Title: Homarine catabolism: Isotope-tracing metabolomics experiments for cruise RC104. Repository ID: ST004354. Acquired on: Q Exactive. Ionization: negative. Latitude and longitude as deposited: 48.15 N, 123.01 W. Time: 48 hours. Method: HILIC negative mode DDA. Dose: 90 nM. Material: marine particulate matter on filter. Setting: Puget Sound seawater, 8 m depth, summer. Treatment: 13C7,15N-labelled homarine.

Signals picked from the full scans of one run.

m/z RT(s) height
61.998 745 2.8e4
215.082 745 1.9e4
148.045 746 4.3e4
74.023 746 4.3e4
103.058 746 3.4e4
125.899 746 2.8e4
133.031 746 2.7e4
96.976 748 5.9e4
118.003 748 1.7e4
304.004 748 1.3e4
136.862 749 3.2e4
203.991 749 2.3e4
319.050 750 6.0e4
61.998 750 2.9e4
217.082 750 2.8e4
302.007 750 2.7e4
164.938 750 1.4e4
214.081 751 1.1e5
503.162 751 7.3e4
131.034 751 6.5e4
87.044 751 5.2e4
245.017 751 2.1e4
134.048 751 1.4e4
339.024 752 4.3e4
122.984 752 1.5e4
244.059 754 7.1e4
160.060 754 3.9e4
131.081 754 3.8e4
519.156 754 2.7e4
284.009 754 2.0e4
129.031 754 1.9e4
216.135 754 1.7e4
221.154 754 1.6e4
103.919 754 1.5e4
211.787 754 1.4e4
61.036 755 3.4e4
174.087 755 3.1e4
319.059 755 2.5e4
61.002 755 1.6e4
212.132 756 3.4e4
150.052 756 2.6e4
159.029 756 2.4e4
244.141 756 2.0e4
168.042 756 1.7e4
212.874 758 4.3e4
681.209 758 2.7e4
404.104 758 1.7e4
112.998 758 1.4e4
161.044 759 8.9e4
193.071 759 5.4e4
98.973 759 2.6e4
161.082 759 1.3e4
182.058 760 6.6e4
172.009 761 3.0e4
235.121 761 1.9e4
117.091 761 1.8e4
157.010 761 1.6e4
61.115 762 8.8e4
61.017 762 4.7e4
94.963 762 4.5e4
125.034 762 2.7e4
136.862 762 1.8e4
112.039 762 1.4e4
139.050 762 1.3e4
145.051 764 1.1e5
148.050 764 7.6e4
136.050 764 7.4e4
131.035 764 7.1e4
122.035 764 7.0e4
118.040 764 6.9e4
134.035 764 6.4e4
121.051 764 5.9e4
107.043 764 5.7e4
121.039 764 3.5e4
97.039 764 3.4e4
93.008 764 3.2e4
116.024 764 3.1e4
66.008 764 2.7e4
172.062 764 2.6e4
202.073 764 2.5e4
198.078 764 2.4e4
160.051 764 2.1e4
216.088 764 2.1e4
89.013 764 2.0e4
94.029 764 1.8e4
92.966 764 1.6e4
127.050 764 1.6e4
141.000 765 7.1e4
300.049 765 2.1e4
212.123 765 1.8e4
306.050 765 1.7e4
136.948 766 1.5e4
205.071 768 2.5e4
134.046 768 2.3e4
152.045 768 1.7e4
136.978 768 1.6e4
135.055 768 1.5e4
665.215 769 6.5e4
182.058 769 5.9e4
78.958 769 4.3e4
